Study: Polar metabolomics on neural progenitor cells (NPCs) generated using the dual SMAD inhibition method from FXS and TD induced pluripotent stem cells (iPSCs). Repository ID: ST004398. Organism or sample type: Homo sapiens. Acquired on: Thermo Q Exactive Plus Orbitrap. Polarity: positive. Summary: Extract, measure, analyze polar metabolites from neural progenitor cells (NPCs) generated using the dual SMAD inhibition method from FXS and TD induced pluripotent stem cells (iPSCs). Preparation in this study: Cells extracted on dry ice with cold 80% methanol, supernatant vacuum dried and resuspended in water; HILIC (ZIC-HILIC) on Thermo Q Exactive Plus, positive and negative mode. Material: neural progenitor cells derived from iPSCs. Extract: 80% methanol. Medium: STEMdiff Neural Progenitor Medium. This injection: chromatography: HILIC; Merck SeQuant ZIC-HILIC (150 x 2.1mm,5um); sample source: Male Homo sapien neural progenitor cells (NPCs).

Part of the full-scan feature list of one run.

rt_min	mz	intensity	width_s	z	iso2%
8.04	210.196	2.1e5	27	-	-
8.04	82.053	1.6e5	6	-	-
8.04	189.087	1.6e5	11	-	-
8.04	426.047	1.5e5	7	-	-
8.06	250.086	2.0e5	10	-	-
8.09	218.150	5.5e5	11	-	-
8.09	347.084	4.7e5	10	-	-
8.09	275.135	3.4e5	6	-	-
8.09	203.223	1.9e5	24	-	-
8.09	112.112	1.8e5	7	-	-
8.09	136.087	1.6e5	7	-	-
8.11	289.187	1.5e5	8	-	-
8.11	84.057	1.3e5	10	-	-
8.13	542.068	5.3e5	13	-	-
8.13	708.078	2.0e5	6	-	-
8.13	210.072	1.7e5	20	-	-
8.16	272.079	4.9e5	13	-	-
8.16	92.017	4.9e5	13	-	-
8.18	130.060	6.1e5	15	-	-
8.18	73.790	4.8e5	10	-	-
8.18	95.013	3.7e5	13	-	-
8.18	112.023	3.6e5	10	-	-
8.18	195.087	2.9e5	33	-	-
8.18	147.510	2.4e5	13	-	-
8.18	388.341	2.0e5	82	-	-
8.18	133.101	1.9e5	10	-	-
8.20	85.029	6.1e5	17	-	-
8.20	125.071	6.1e5	15	-	-
8.20	129.331	4.3e5	13	-	-
8.20	85.052	4.2e5	11	-	-
8.20	278.065	4.0e5	15	-	-
8.20	564.049	2.6e5	13	-	-
8.20	407.269	2.5e5	52	-	-
8.20	130.411	1.8e5	14	-	-
8.23	112.039	6.1e5	14	-	-
8.23	156.065	4.4e5	10	-	-
8.23	220.081	3.4e5	15	-	-
8.23	79.042	2.9e5	11	-	-
8.23	358.163	2.5e5	7	-	-
8.23	461.183	1.7e5	11	-	-
8.25	85.042	5.1e5	11	-	-
8.25	242.175	2.8e5	32	-	-
8.25	383.038	2.5e5	11	-	-
8.25	89.079	2.0e5	20	-	-
8.25	304.161	1.8e5	7	-	-
8.25	259.190	1.6e5	10	-	-
8.27	219.995	3.3e5	8	-	-
8.27	225.054	2.7e5	21	-	-
8.27	337.096	2.6e5	17	-	-
8.27	268.102	2.3e5	11	-	-
8.27	109.076	2.1e5	24	-	-
8.27	184.181	2.0e5	14	-	-
8.30	98.097	2.6e5	38	-	-
8.30	147.112	2.6e5	39	-	-
8.30	366.064	2.5e5	7	-	-
8.30	207.014	1.6e5	7	-	-
8.32	269.099	1.5e5	7	-	-
8.34	116.034	5.7e5	10	-	-
8.34	495.101	4.8e5	10	-	-
8.34	281.061	2.1e5	11	-	-
8.34	228.232	2.0e5	23	-	-
8.34	381.079	1.5e5	7	-	-
8.34	172.112	1.4e5	17	-	-
8.34	142.061	1.4e5	7	-	-
8.37	112.051	3.9e5	14	-	-
8.37	344.065	3.6e5	10	-	-
8.37	260.074	3.5e5	11	-	-
8.37	177.025	3.3e5	8	-	-
8.37	221.003	3.1e5	6	-	-
8.37	295.113	2.4e5	10	-	-
8.37	317.095	2.0e5	8	-	-
8.37	96.045	1.4e5	18	-	-
8.37	98.060	1.2e5	14	-	-
8.37	387.198	1.2e5	6	-	-
8.37	251.069	8.3e4	13	-	-
8.39	212.053	5.8e5	7	-	-
8.39	235.128	4.9e5	10	-	-
8.39	238.092	3.4e5	23	-	-
8.39	339.264	2.5e5	10	-	-
8.39	233.076	2.3e5	8	-	-
8.39	134.045	2.2e5	11	-	-
8.39	415.143	2.0e5	11	-	-
8.39	126.066	1.9e5	20	-	-
8.39	250.086	1.8e5	16	-	-
8.39	124.041	1.6e5	17	-	-
8.39	476.129	1.6e5	7	-	-
8.39	246.181	1.4e5	7	-	-
8.39	374.036	1.3e5	13	-	-
8.39	120.081	1.2e5	18	-	-
8.39	448.290	9.4e4	11	-	-
8.39	134.081	9.3e4	11	-	-
8.39	116.127	8.8e4	14	-	-
8.39	82.014	7.4e4	8	-	-
8.42	352.055	5.9e5	17	-	-
8.42	204.134	1.8e5	10	-	-
8.42	278.134	1.7e5	7	-	-
8.42	541.160	1.4e5	13	-	-
8.42	391.283	1.3e5	13	-	-
8.42	234.185	1.0e5	14	-	-
8.42	143.154	9.7e4	13	-	-
8.42	141.066	9.2e4	11	-	-
8.44	139.018	2.2e5	24	-	-
8.44	202.180	1.6e5	18	-	-
8.44	263.073	1.5e5	10	-	-
8.44	329.193	1.3e5	13	-	-
8.44	112.112	1.1e5	13	-	-
8.44	170.117	8.8e4	14	-	-
8.44	160.097	6.0e4	11	-	-
8.46	284.196	2.3e5	17	-	-
8.46	263.087	2.1e5	8	-	-
8.46	681.119	1.9e5	10	-	-
8.46	276.155	1.6e5	10	-	-
8.46	408.050	1.3e5	8	-	-
8.46	100.022	1.2e5	10	-	-
8.46	155.154	7.9e4	10	-	-
8.46	167.093	6.5e4	8	-	-
8.49	233.059	6.2e5	11	-	-
8.49	386.068	3.2e5	10	-	-
8.49	379.127	1.3e5	7	-	-
8.49	290.080	1.1e5	6	-	-
8.49	94.045	9.8e4	16	-	-
8.49	173.165	8.5e4	10	-	-
8.49	112.076	7.6e4	14	-	-
8.49	966.211	6.7e4	8	-	-
8.49	270.315	5.7e4	8	-	-
8.51	659.138	5.6e5	11	-	-
8.51	128.071	3.0e5	32	-	-
8.51	162.022	2.7e5	11	-	-
8.51	77.022	2.4e5	11	-	-
8.51	76.022	1.9e5	6	-	-
8.51	653.121	1.8e5	10	-	-
8.51	245.059	1.7e5	10	-	-
8.51	675.107	1.6e5	6	-	-
8.51	142.032	1.5e5	6	-	-
8.51	568.184	1.4e5	11	-	-
8.51	334.106	1.3e5	11	-	-
8.51	97.992	1.3e5	16	-	-
8.51	172.097	9.7e4	11	-	-
8.51	143.118	7.0e4	11	-	-
8.51	168.077	6.9e4	6	-	-
8.51	155.118	5.4e4	8	-	-
8.53	86.097	5.0e5	34	-	-
8.53	519.179	4.0e5	11	1	-
8.53	122.081	2.5e5	24	-	-
8.53	291.064	2.2e5	7	-	-
8.53	301.187	1.4e5	10	-	-
8.53	170.096	1.3e5	17	-	-
8.53	97.040	1.3e5	16	-	-
8.53	372.151	1.2e5	10	-	-
8.53	152.082	1.2e5	16	-	-
8.53	112.095	6.7e4	6	-	-
8.56	154.017	4.0e5	11	-	-
8.56	227.114	3.6e5	8	-	-
8.56	477.113	3.3e5	6	-	-
8.56	391.193	2.3e5	14	-	-
8.56	152.049	1.6e5	8	-	-
8.56	214.099	1.2e5	6	-	-
8.56	105.070	9.6e4	10	-	-
8.56	279.101	9.5e4	14	-	-
8.58	89.108	5.4e5	18	-	-
8.58	252.107	4.2e5	11	-	-
8.58	244.165	3.9e5	25	-	-
8.58	192.024	2.8e5	7	-	-
8.58	272.171	2.8e5	25	-	-
8.58	384.115	2.7e5	6	-	-
8.58	130.086	2.3e5	6	-	-
8.58	311.164	2.0e5	4	-	-
8.58	194.084	1.9e5	20	-	-
8.58	416.373	1.0e5	16	-	-
8.60	149.057	6.2e5	11	-	-
8.60	131.034	5.2e5	8	-	-
8.60	317.082	4.1e5	8	-	-
8.60	85.029	4.0e5	11	-	-
8.60	129.139	2.9e5	41	-	-
8.60	101.035	2.2e5	11	-	-
8.60	119.058	1.9e5	6	-	-
8.60	250.050	1.9e5	6	-	-
8.60	329.148	1.9e5	7	-	-
8.60	157.074	1.8e5	13	-	-
8.60	75.056	1.6e5	14	-	-
8.60	213.160	1.5e5	10	-	-
8.63	284.032	5.4e5	25	-	-
8.63	340.027	4.6e5	6	-	-
8.63	195.088	2.6e5	17	-	-
8.63	147.188	1.6e5	7	-	-
8.65	250.093	5.6e5	10	-	-
8.65	198.037	4.5e5	10	-	-
8.65	298.096	2.4e5	6	-	-
8.65	353.096	2.2e5	6	-	-
8.67	421.110	5.7e5	6	-	-
8.67	166.026	5.2e5	14	-	-
8.70	264.047	5.3e5	31	-	-
8.70	184.681	2.8e5	6	-	-
8.70	264.054	2.2e5	25	-	-
8.70	97.104	1.7e5	10	-	-
8.72	263.054	5.4e5	23	-	-
8.72	390.124	5.2e5	13	-	-
8.72	140.011	2.9e5	21	-	-
8.72	91.784	2.7e5	13	-	-
8.72	183.467	2.7e5	11	-	-
